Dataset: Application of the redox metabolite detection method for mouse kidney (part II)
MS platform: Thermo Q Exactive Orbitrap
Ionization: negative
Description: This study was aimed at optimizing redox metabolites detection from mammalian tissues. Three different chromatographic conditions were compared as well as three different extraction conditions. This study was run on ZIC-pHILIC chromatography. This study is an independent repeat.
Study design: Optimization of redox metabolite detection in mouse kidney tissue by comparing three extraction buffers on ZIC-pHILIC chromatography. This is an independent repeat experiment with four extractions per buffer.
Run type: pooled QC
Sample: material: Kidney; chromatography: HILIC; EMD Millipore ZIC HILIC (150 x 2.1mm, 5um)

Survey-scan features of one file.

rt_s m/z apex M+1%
597 152.035 5.0e4 -
599 272.934 5.5e4 -
599 192.988 4.9e5 -
599 73.029 4.7e5 -
599 270.931 3.8e5 -
599 143.916 1.3e5 -
599 364.037 1.1e5 -
599 578.960 8.8e4 42
599 176.056 8.1e4 -
599 185.082 8.0e4 -
599 385.016 7.8e4 -
599 214.970 7.2e4 -
599 365.037 6.4e4 -
599 226.950 5.3e4 -
599 114.936 5.1e4 -
599 374.086 4.9e4 -
599 386.984 4.8e4 -
599 341.025 4.8e4 -
600 448.005 1.3e5 -
600 350.861 5.3e4 -
601 394.965 5.0e5 -
601 117.929 4.5e5 7
601 273.038 3.7e5 9
601 308.956 2.0e5 13
601 114.934 1.8e5 -
601 232.924 1.6e5 -
601 316.890 1.6e5 -
601 466.002 1.5e5 27
601 391.033 1.4e5 20
601 246.955 1.2e5 -
601 273.942 1.2e5 -
601 118.927 1.1e5 -
601 200.950 1.0e5 -
601 447.959 8.5e4 12
601 229.944 8.2e4 -
601 103.040 7.8e4 -
601 74.991 7.2e4 -
601 273.883 7.1e4 -
601 173.957 6.9e4 -
601 98.025 6.3e4 -
601 288.950 5.9e4 -
601 337.056 5.9e4 -
601 213.143 5.6e4 -
601 244.939 5.1e4 -
601 495.042 4.7e4 -
601 251.003 4.7e4 -
602 465.970 6.5e4 37
603 96.977 2.2e5 -
603 409.043 1.3e5 17
603 138.020 1.1e5 -
603 211.001 1.1e5 -
603 99.045 6.2e4 -
603 355.052 6.2e4 -
603 166.044 5.2e4 -
603 370.897 4.7e4 -
603 290.967 4.7e4 -
605 156.943 2.1e5 -
605 515.056 1.9e5 -
605 345.011 1.2e5 -
605 162.041 7.6e4 -
605 170.028 6.8e4 -
605 247.049 6.6e4 -
605 154.087 5.4e4 -
605 173.082 5.1e4 -
607 298.070 5.0e5 12
607 280.023 6.0e4 -
608 372.971 9.7e4 -
608 148.531 9.4e4 -
608 353.076 6.4e4 -
608 210.028 6.1e4 -
608 127.076 5.9e4 -
608 168.954 5.8e4 -
608 122.033 5.5e4 -
608 153.092 5.2e4 -
609 313.044 2.6e5 11
609 428.027 1.8e5 -
609 441.050 7.2e4 -
610 203.067 3.4e5 -
610 296.038 2.8e5 -
610 164.056 2.5e5 -
610 337.041 2.3e5 15
610 294.993 2.3e5 -
610 419.068 2.3e5 17
610 384.050 1.7e5 30
610 628.059 1.5e5 23
610 252.994 1.5e5 -
610 185.057 1.2e5 -
610 389.986 9.5e4 -
610 293.013 8.2e4 -
610 366.991 7.2e4 -
610 296.086 6.5e4 -
610 286.970 6.0e4 -
610 293.997 6.0e4 -
610 268.086 6.0e4 -
610 225.049 5.6e4 -
610 275.002 5.4e4 -
610 301.018 5.4e4 -
610 133.066 4.8e4 -
610 312.008 4.8e4 -
611 423.040 2.1e5 15
